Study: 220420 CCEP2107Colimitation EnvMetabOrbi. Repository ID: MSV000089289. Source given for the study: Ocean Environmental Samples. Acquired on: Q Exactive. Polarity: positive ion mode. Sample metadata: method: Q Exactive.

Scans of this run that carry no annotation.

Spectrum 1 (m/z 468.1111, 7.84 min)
468.112 / 504
433.234 / 404
433.174 / 415
419.164 / 455
401.153 / 387
383.145 / 327
373.163 / 348
303.116 / 346
267.138 / 337
239.144 / 355
203.071 / 376
195.057 / 849
161.096 / 638
159.080 / 727
155.026 / 422
143.026 / 333
133.101 / 513
131.086 / 393
124.075 / 354
119.086 / 351
115.031 / 982
107.086 / 404
105.070 / 369
102.055 / 530
93.070 / 321
81.070 / 334
79.054 / 999
76.040 / 320

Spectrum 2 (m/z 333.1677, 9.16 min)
333.169 / 999
315.196 / 103
315.160 / 52
301.144 / 53
297.186 / 50
259.134 / 56
241.123 / 49
213.128 / 50
171.117 / 54
157.101 / 47
151.112 / 61
149.096 / 53
145.101 / 52
133.101 / 46
131.086 / 46
123.080 / 46
121.101 / 51
119.086 / 78
109.101 / 49
109.065 / 70
107.086 / 97
105.070 / 57
97.065 / 81
95.086 / 62
95.049 / 82
93.070 / 58
91.054 / 49
81.070 / 47
